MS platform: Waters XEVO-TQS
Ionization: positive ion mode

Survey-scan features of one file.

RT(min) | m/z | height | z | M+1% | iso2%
6.64 | 656.487 | 1.3e8 | - | - | -
6.64 | 657.320 | 1.3e8 | - | - | -
6.64 | 655.399 | 1.3e8 | - | - | -
6.64 | 657.384 | 1.2e8 | - | - | -
6.64 | 657.576 | 1.2e8 | - | - | -
6.64 | 657.512 | 1.1e8 | - | - | -
6.64 | 655.847 | 1.1e8 | - | - | -
6.64 | 657.448 | 1.1e8 | - | - | -
6.64 | 656.423 | 1.1e8 | - | - | -
6.64 | 655.911 | 9.9e7 | - | - | -
6.64 | 654.439 | 9.3e7 | - | - | -
6.64 | 656.359 | 9.2e7 | - | - | -
6.68 | 655.655 | 1.3e8 | - | - | -
6.68 | 655.463 | 1.3e8 | - | - | -
6.68 | 655.719 | 1.3e8 | - | - | -
6.68 | 655.783 | 1.2e8 | - | - | -
6.68 | 657.640 | 1.1e8 | - | - | -
6.68 | 657.704 | 1.0e8 | - | - | -
6.68 | 657.768 | 8.9e7 | - | - | -
6.68 | 657.832 | 8.6e7 | - | - | -
6.88 | 358.449 | 1.3e8 | - | - | -
6.95 | 360.434 | 1.3e8 | - | - | -
6.98 | 499.310 | 1.3e8 | - | - | -
6.98 | 521.654 | 1.3e8 | - | - | -
6.98 | 499.374 | 1.3e8 | - | - | -
6.98 | 521.398 | 1.3e8 | - | - | -
6.98 | 499.438 | 1.3e8 | - | - | -
6.98 | 499.502 | 1.3e8 | - | - | -
6.98 | 521.526 | 1.3e8 | - | - | -
6.98 | 499.694 | 1.3e8 | - | - | -
6.98 | 521.783 | 1.3e8 | - | - | -
6.98 | 499.566 | 1.3e8 | - | - | -
6.98 | 521.590 | 1.3e8 | - | - | -
6.98 | 521.462 | 1.3e8 | - | - | -
6.98 | 543.487 | 1.3e8 | - | - | -
6.98 | 543.551 | 1.3e8 | - | - | -
6.98 | 521.719 | 1.3e8 | - | - | -
6.98 | 499.630 | 1.3e8 | - | - | -
6.98 | 521.270 | 1.3e8 | - | - | -
6.98 | 521.334 | 1.3e8 | - | - | -
6.98 | 521.206 | 1.3e8 | - | - | -
6.98 | 543.423 | 1.3e8 | - | - | -
6.98 | 499.758 | 1.3e8 | - | - | -
6.98 | 499.822 | 1.3e8 | - | - | -
6.98 | 499.246 | 1.3e8 | - | - | -
6.98 | 543.295 | 1.3e8 | - | - | -
6.98 | 521.847 | 1.3e8 | - | - | -
6.98 | 543.359 | 1.3e8 | - | - | -
6.98 | 499.182 | 1.3e8 | - | - | -
6.98 | 543.615 | 1.2e8 | - | - | -
6.98 | 521.911 | 1.2e8 | - | - | -
6.98 | 477.413 | 1.2e8 | - | - | -
6.98 | 543.743 | 1.2e8 | - | - | -
6.98 | 499.886 | 1.2e8 | - | - | -
6.98 | 565.383 | 1.2e8 | - | - | -
6.98 | 543.807 | 1.2e8 | - | - | -
6.98 | 499.054 | 1.2e8 | - | - | -
6.98 | 543.679 | 1.2e8 | - | - | -
6.98 | 477.477 | 1.2e8 | - | - | -
6.98 | 543.871 | 1.1e8 | - | - | -
6.98 | 565.447 | 1.1e8 | - | - | -
6.98 | 521.975 | 1.1e8 | - | - | -
6.98 | 521.142 | 1.1e8 | - | - | -
6.98 | 521.078 | 1.1e8 | - | - | -
6.98 | 499.118 | 1.1e8 | - | - | -
6.98 | 543.935 | 1.1e8 | - | - | -
6.98 | 498.990 | 1.1e8 | - | - | -
6.98 | 499.950 | 1.1e8 | - | - | -
6.98 | 565.511 | 1.1e8 | - | - | -
6.98 | 543.231 | 1.1e8 | - | - | -
6.98 | 477.285 | 1.1e8 | - | - | -
6.98 | 477.541 | 1.1e8 | - | - | -
6.98 | 565.575 | 1.1e8 | - | - | -
6.98 | 498.926 | 1.0e8 | - | - | -
6.98 | 565.767 | 1.0e8 | - | - | -
6.98 | 543.167 | 1.0e8 | - | - | -
6.98 | 500.014 | 1.0e8 | - | - | -
6.98 | 565.255 | 9.8e7 | - | - | -
6.98 | 520.950 | 9.8e7 | - | - | -
6.98 | 477.669 | 9.4e7 | - | - | -
6.98 | 565.895 | 9.3e7 | - | - | -
6.98 | 522.103 | 9.2e7 | - | - | -
6.98 | 542.975 | 9.2e7 | - | - | -
6.98 | 565.831 | 8.8e7 | - | - | -
6.98 | 522.039 | 8.8e7 | - | - | -
6.98 | 543.103 | 8.8e7 | - | - | -
6.98 | 500.078 | 8.7e7 | - | - | -
6.98 | 565.959 | 8.6e7 | - | - | -
6.98 | 544.063 | 8.5e7 | - | - | -
7.02 | 672.749 | 1.3e8 | - | - | -
7.02 | 672.685 | 1.3e8 | - | - | -
7.02 | 672.621 | 1.3e8 | - | - | -
7.02 | 672.557 | 1.3e8 | - | - | -
7.02 | 672.493 | 1.3e8 | - | - | -
7.02 | 672.429 | 1.3e8 | - | - | -
7.02 | 672.365 | 1.3e8 | - | - | -
7.02 | 672.237 | 1.3e8 | - | - | -
7.02 | 672.173 | 1.3e8 | - | - | -
7.02 | 672.109 | 1.3e8 | - | - | -
7.02 | 672.045 | 1.3e8 | - | - | -
7.02 | 671.981 | 1.3e8 | - | - | -
7.02 | 671.917 | 1.3e8 | - | - | -
7.02 | 672.813 | 1.3e8 | - | - | -
7.02 | 717.372 | 1.3e8 | - | - | -
7.02 | 717.308 | 1.3e8 | - | - | -
7.02 | 717.244 | 1.3e8 | - | - | -
7.02 | 717.180 | 1.3e8 | - | - | -
7.02 | 717.116 | 1.3e8 | - | - | -
7.02 | 717.052 | 1.3e8 | - | - | -
7.02 | 716.988 | 1.3e8 | - | - | -
7.02 | 716.924 | 1.3e8 | - | - | -
7.02 | 716.860 | 1.3e8 | - | - | -
7.02 | 716.796 | 1.3e8 | - | - | -
7.02 | 716.732 | 1.3e8 | - | - | -
7.02 | 672.877 | 1.3e8 | - | - | -
7.02 | 716.668 | 1.3e8 | - | - | -
7.02 | 716.475 | 1.3e8 | - | - | -
7.02 | 716.411 | 1.3e8 | - | - | -
7.02 | 716.347 | 1.3e8 | - | - | -
7.02 | 716.219 | 1.3e8 | - | - | -
7.02 | 716.155 | 1.3e8 | - | - | -
7.02 | 716.027 | 1.3e8 | - | - | -
7.02 | 715.963 | 1.3e8 | - | - | -
7.02 | 715.899 | 1.3e8 | - | - | -
7.02 | 673.197 | 1.3e8 | - | - | -
7.02 | 673.133 | 1.3e8 | - | - | -
7.02 | 673.069 | 1.3e8 | - | - | -
7.02 | 673.005 | 1.3e8 | - | - | -
7.02 | 672.941 | 1.3e8 | - | - | -
7.02 | 716.604 | 1.3e8 | - | - | -
7.02 | 805.208 | 1.3e8 | - | - | -
7.02 | 805.144 | 1.3e8 | - | - | -
7.02 | 805.080 | 1.3e8 | - | - | -
7.02 | 805.016 | 1.3e8 | - | - | -
7.02 | 804.952 | 1.3e8 | - | - | -
7.02 | 804.888 | 1.3e8 | - | - | -
7.02 | 804.824 | 1.3e8 | - | - | -
7.02 | 804.760 | 1.3e8 | - | - | -
7.02 | 804.696 | 1.3e8 | - | - | -
7.02 | 804.632 | 1.3e8 | - | - | -
7.02 | 804.568 | 1.3e8 | - | - | -
7.02 | 804.504 | 1.3e8 | - | - | -
7.02 | 804.440 | 1.3e8 | - | - | -
7.02 | 805.272 | 1.3e8 | - | - | -
7.02 | 804.376 | 1.3e8 | - | - | -
7.02 | 804.248 | 1.3e8 | - | - | -
7.02 | 804.184 | 1.3e8 | - | - | -
7.02 | 804.120 | 1.3e8 | - | - | -
7.02 | 804.056 | 1.3e8 | - | - | -
7.02 | 803.992 | 1.3e8 | - | - | -
7.02 | 803.928 | 1.3e8 | - | - | -
7.02 | 804.312 | 1.3e8 | - | - | -
7.02 | 805.336 | 1.3e8 | - | - | -
7.02 | 805.656 | 1.3e8 | - | - | -
7.02 | 805.528 | 1.3e8 | - | - | -
7.02 | 805.464 | 1.3e8 | - | - | -
7.02 | 805.400 | 1.3e8 | - | - | -
7.02 | 761.354 | 1.3e8 | - | - | -
7.02 | 761.290 | 1.3e8 | - | - | -
7.02 | 761.226 | 1.3e8 | - | - | -
7.02 | 761.162 | 1.3e8 | - | - | -
7.02 | 761.098 | 1.3e8 | - | - | -
7.02 | 761.034 | 1.3e8 | - | - | -
7.02 | 760.970 | 1.3e8 | - | - | -
7.02 | 760.906 | 1.3e8 | - | - | -
7.02 | 760.842 | 1.3e8 | - | - | -
7.02 | 760.778 | 1.3e8 | - | - | -
7.02 | 760.714 | 1.3e8 | - | - | -
7.02 | 760.650 | 1.3e8 | - | - | -
7.02 | 760.586 | 1.3e8 | - | - | -
7.02 | 761.418 | 1.3e8 | - | - | -
7.02 | 760.522 | 1.3e8 | - | - | -
7.02 | 760.394 | 1.3e8 | - | - | -
7.02 | 760.330 | 1.3e8 | - | - | -
7.02 | 760.266 | 1.3e8 | - | - | -
7.02 | 760.138 | 1.3e8 | - | - | -
7.02 | 760.074 | 1.3e8 | - | - | -
7.02 | 760.010 | 1.3e8 | - | - | -
7.02 | 759.946 | 1.3e8 | - | - | -
7.02 | 759.882 | 1.3e8 | - | - | -
7.02 | 760.458 | 1.3e8 | - | - | -
7.02 | 761.482 | 1.3e8 | - | - | -
7.02 | 761.738 | 1.3e8 | - | - | -
7.02 | 761.610 | 1.3e8 | - | - | -
7.02 | 761.546 | 1.3e8 | - | - | -
7.02 | 848.165 | 1.3e8 | - | - | -
7.02 | 848.101 | 1.3e8 | - | - | -
7.02 | 848.037 | 1.3e8 | - | - | -
7.02 | 848.229 | 1.3e8 | - | - | -
7.02 | 848.486 | 1.3e8 | - | - | -
7.02 | 848.421 | 1.3e8 | - | - | -
7.02 | 848.357 | 1.3e8 | - | - | -
7.02 | 848.294 | 1.3e8 | - | - | -
7.02 | 849.510 | 1.3e8 | - | - | -
7.02 | 849.446 | 1.3e8 | - | - | -
7.02 | 849.382 | 1.3e8 | - | - | -
7.02 | 849.318 | 1.3e8 | - | - | -
7.02 | 849.254 | 1.3e8 | - | - | -
7.02 | 849.190 | 1.3e8 | - | - | -
7.02 | 849.126 | 1.3e8 | - | - | -
7.02 | 848.678 | 1.3e8 | - | - | -
7.02 | 848.614 | 1.3e8 | - | - | -
7.02 | 848.550 | 1.3e8 | - | - | -
7.02 | 849.062 | 1.3e8 | - | - | -
7.02 | 848.998 | 1.3e8 | - | - | -
7.02 | 848.870 | 1.3e8 | - | - | -
7.02 | 848.806 | 1.3e8 | - | - | -
7.02 | 848.742 | 1.3e8 | - | - | -
7.02 | 848.934 | 1.3e8 | - | - | -
7.02 | 673.261 | 1.3e8 | - | - | -
7.02 | 761.674 | 1.3e8 | - | - | -
7.02 | 805.592 | 1.3e8 | - | - | -
7.02 | 717.436 | 1.3e8 | - | - | -
7.02 | 849.574 | 1.3e8 | - | - | -
7.02 | 805.720 | 1.3e8 | - | - | -
7.02 | 761.802 | 1.3e8 | - | - | -
7.02 | 803.864 | 1.3e8 | - | - | -
7.02 | 673.325 | 1.3e8 | - | - | -
7.02 | 717.564 | 1.3e8 | - | - | -
7.02 | 847.909 | 1.3e8 | - | - | -
7.02 | 717.500 | 1.3e8 | - | - | -
7.02 | 849.638 | 1.3e8 | - | - | -
7.02 | 762.058 | 1.3e8 | - | - | -
7.02 | 761.930 | 1.3e8 | - | - | -
7.02 | 715.835 | 1.2e8 | - | - | -
7.02 | 805.784 | 1.2e8 | - | - | -
7.02 | 761.994 | 1.2e8 | - | - | -
7.02 | 717.628 | 1.2e8 | - | - | -
7.02 | 673.389 | 1.2e8 | - | - | -
7.02 | 761.866 | 1.2e8 | - | - | -
7.02 | 671.853 | 1.2e8 | - | - | -
7.02 | 805.976 | 1.2e8 | - | - | -
7.02 | 759.818 | 1.2e8 | - | - | -
7.02 | 805.912 | 1.2e8 | - | - | -
7.02 | 806.104 | 1.1e8 | - | - | -
7.02 | 806.040 | 1.1e8 | - | - | -
7.02 | 673.453 | 1.1e8 | - | - | -
7.02 | 849.702 | 1.1e8 | - | - | -
7.02 | 850.214 | 1.1e8 | - | - | -
7.02 | 762.122 | 1.1e8 | - | - | -
7.02 | 805.848 | 1.1e8 | - | - | -
7.02 | 850.278 | 1.1e8 | - | - | -
7.02 | 850.342 | 1.1e8 | - | - | -
7.02 | 850.086 | 1.1e8 | - | - | -
7.02 | 717.692 | 1.1e8 | - | - | -
7.02 | 806.168 | 1.1e8 | - | - | -
7.02 | 850.150 | 1.1e8 | - | - | -
7.02 | 762.186 | 1.1e8 | - | - | -
7.02 | 717.756 | 1.1e8 | - | - | -
7.02 | 849.958 | 1.1e8 | - | - | -
7.02 | 849.766 | 1.0e8 | - | - | -
7.02 | 850.022 | 1.0e8 | - | - | -
7.02 | 762.250 | 1.0e8 | - | - | -
7.02 | 673.517 | 1.0e8 | - | - | -
7.02 | 718.076 | 9.9e7 | - | - | -
7.02 | 718.012 | 9.9e7 | - | - | -
7.02 | 717.884 | 9.5e7 | - | - | -
7.02 | 806.232 | 9.5e7 | - | - | -
7.02 | 717.820 | 9.4e7 | - | - | -
7.02 | 717.948 | 9.4e7 | - | - | -
7.02 | 847.845 | 9.3e7 | - | - | -
7.02 | 673.581 | 9.3e7 | - | - | -
7.02 | 806.296 | 9.2e7 | - | - | -
7.02 | 806.360 | 9.1e7 | - | - | -
7.02 | 849.894 | 9.1e7 | - | - | -
7.02 | 762.314 | 9.1e7 | - | - | -
7.02 | 673.645 | 8.9e7 | - | - | -
7.02 | 762.442 | 8.7e7 | - | - | -
7.05 | 628.574 | 1.3e8 | - | - | -
7.05 | 628.510 | 1.3e8 | - | - | -
7.05 | 628.446 | 1.3e8 | - | - | -
7.05 | 628.382 | 1.3e8 | - | - | -
7.05 | 628.318 | 1.3e8 | - | - | -
7.05 | 628.254 | 1.3e8 | - | - | -
7.05 | 628.190 | 1.3e8 | - | - | -
7.05 | 628.126 | 1.3e8 | - | - | -
7.05 | 628.062 | 1.3e8 | - | - | -
7.05 | 584.078 | 1.3e8 | - | - | -
7.05 | 627.933 | 1.3e8 | - | - | -
7.05 | 584.398 | 1.3e8 | - | - | -
7.05 | 627.997 | 1.3e8 | - | - | -
7.05 | 584.014 | 1.3e8 | - | - | -
7.05 | 584.206 | 1.3e8 | - | - | -
7.05 | 584.142 | 1.3e8 | - | - | -
7.05 | 628.638 | 1.3e8 | - | - | -
7.05 | 628.894 | 1.3e8 | - | - | -
7.05 | 628.958 | 1.3e8 | - | - | -
7.05 | 584.270 | 1.3e8 | - | - | -
7.05 | 628.702 | 1.3e8 | - | - | -
7.05 | 584.334 | 1.3e8 | - | - | -
7.05 | 584.526 | 1.3e8 | - | - | -
7.05 | 584.462 | 1.3e8 | - | - | -
7.05 | 629.022 | 1.3e8 | - | - | -
7.05 | 583.950 | 1.3e8 | - | - | -
7.05 | 628.830 | 1.3e8 | - | - | -
7.05 | 584.590 | 1.3e8 | - | - | -
7.05 | 628.766 | 1.3e8 | - | - | -
7.05 | 584.910 | 1.3e8 | - | - | -
7.05 | 629.086 | 1.3e8 | - | - | -
7.05 | 584.974 | 1.3e8 | - | - | -
7.05 | 584.654 | 1.2e8 | - | - | -
7.05 | 584.846 | 1.2e8 | - | - | -
7.05 | 629.150 | 1.2e8 | - | - | -
7.05 | 629.214 | 1.2e8 | - | - | -
7.05 | 627.870 | 1.2e8 | - | - | -
7.05 | 583.886 | 1.1e8 | - | - | -
7.05 | 585.038 | 1.1e8 | - | - | -
7.05 | 584.782 | 1.1e8 | - | - | -
7.05 | 584.718 | 1.0e8 | - | - | -
7.05 | 540.286 | 9.6e7 | - | - | -
7.05 | 629.278 | 9.6e7 | - | - | -
7.05 | 540.414 | 9.4e7 | - | - | -
7.05 | 585.102 | 9.2e7 | - | - | -
7.05 | 540.093 | 9.2e7 | - | - | -
7.05 | 540.158 | 9.2e7 | - | - | -
7.05 | 585.166 | 8.8e7 | - | - | -
7.05 | 540.222 | 8.8e7 | - | - | -
7.05 | 540.350 | 8.8e7 | - | - | -
7.05 | 540.478 | 8.7e7 | - | - | -
7.05 | 540.030 | 8.5e7 | - | - | -
7.15 | 360.562 | 1.3e8 | - | - | -
7.15 | 361.266 | 1.3e8 | - | - | -
7.15 | 361.331 | 1.3e8 | - | - | -
7.15 | 361.395 | 1.3e8 | - | - | -
7.15 | 145.341 | 1.0e8 | - | - | -
7.19 | 360.498 | 1.3e8 | - | - | -
7.19 | 361.459 | 1.3e8 | - | - | -
7.19 | 359.538 | 1.3e8 | - | - | -
7.22 | 358.449 | 1.3e8 | - | - | -
7.26 | 590.416 | 1.3e8 | - | - | -
7.26 | 590.224 | 1.3e8 | - | - | -
7.26 | 360.434 | 1.3e8 | - | - | -
7.26 | 590.288 | 1.3e8 | - | - | -
7.26 | 590.480 | 1.3e8 | - | - | -
7.26 | 634.400 | 1.3e8 | - | - | -
7.26 | 590.160 | 1.3e8 | - | - | -
7.26 | 590.352 | 1.3e8 | - | - | -
7.26 | 634.336 | 1.3e8 | - | - | -
7.26 | 590.096 | 1.3e8 | - | - | -
7.26 | 590.544 | 1.3e8 | - | - | -
7.26 | 634.272 | 1.3e8 | - | - | -
7.26 | 634.464 | 1.2e8 | - | - | -
7.26 | 590.608 | 1.2e8 | - | - | -
7.26 | 634.208 | 1.2e8 | - | - | -
7.26 | 590.032 | 1.2e8 | - | - | -
7.26 | 634.592 | 1.2e8 | - | - | -
7.26 | 634.528 | 1.2e8 | - | - | -
7.26 | 589.968 | 1.2e8 | - | - | -
7.26 | 634.144 | 1.2e8 | - | - | -
7.26 | 634.656 | 1.2e8 | - | - | -
7.26 | 590.672 | 1.1e8 | - | - | -
7.26 | 678.383 | 1.1e8 | - | - | -
7.26 | 678.319 | 1.1e8 | - | - | -
7.26 | 634.080 | 1.0e8 | - | - | -
7.26 | 678.511 | 1.0e8 | - | - | -
7.26 | 678.255 | 1.0e8 | - | - | -
7.26 | 678.447 | 1.0e8 | - | - | -
7.26 | 589.904 | 1.0e8 | - | - | -
7.26 | 678.575 | 9.9e7 | - | - | -
7.26 | 634.720 | 9.8e7 | - | - | -
7.26 | 678.191 | 9.7e7 | - | - | -
7.26 | 546.560 | 9.7e7 | - | - | -
7.26 | 678.127 | 9.4e7 | - | - | -
7.26 | 634.784 | 9.4e7 | - | - | -
7.26 | 634.016 | 9.1e7 | - | - | -
7.26 | 590.736 | 9.0e7 | - | - | -
7.26 | 590.800 | 9.0e7 | - | - | -
7.26 | 634.848 | 8.9e7 | - | - | -
7.26 | 678.639 | 8.9e7 | - | - | -
7.26 | 633.952 | 8.5e7 | - | - | -
7.29 | 546.432 | 1.1e8 | - | - | -
7.29 | 546.240 | 1.1e8 | - | - | -
7.29 | 546.368 | 1.0e8 | - | - | -
7.29 | 546.176 | 9.8e7 | - | - | -
7.29 | 546.304 | 9.8e7 | - | - | -
7.29 | 546.496 | 9.2e7 | - | - | -
7.29 | 546.112 | 9.0e7 | - | - | -
7.29 | 546.624 | 8.6e7 | - | - | -
7.43 | 361.395 | 1.3e8 | - | - | -
7.43 | 359.538 | 1.3e8 | - | - | -
7.46 | 551.362 | 1.3e8 | - | - | -
7.46 | 551.618 | 1.2e8 | - | - | -
7.46 | 529.401 | 1.2e8 | - | - | -
7.46 | 551.298 | 1.2e8 | - | - | -
7.46 | 551.874 | 1.1e8 | - | - | -
7.46 | 529.530 | 1.1e8 | - | - | -
7.46 | 551.234 | 1.1e8 | - | - | -
7.46 | 551.170 | 9.8e7 | - | - | -
7.46 | 551.042 | 9.2e7 | - | - | -
7.53 | 732.097 | 1.3e8 | - | - | -
7.53 | 731.969 | 1.3e8 | - | - | -
7.53 | 732.929 | 1.3e8 | - | - | -
7.53 | 732.545 | 1.3e8 | - | - | -
7.53 | 732.417 | 1.3e8 | - | - | -
7.53 | 732.289 | 1.3e8 | - | - | -
7.53 | 777.167 | 1.3e8 | - | - | -
7.53 | 777.103 | 1.3e8 | - | - | -
7.53 | 777.039 | 1.3e8 | - | - | -
7.53 | 776.975 | 1.3e8 | - | - | -
7.53 | 776.911 | 1.3e8 | - | - | -
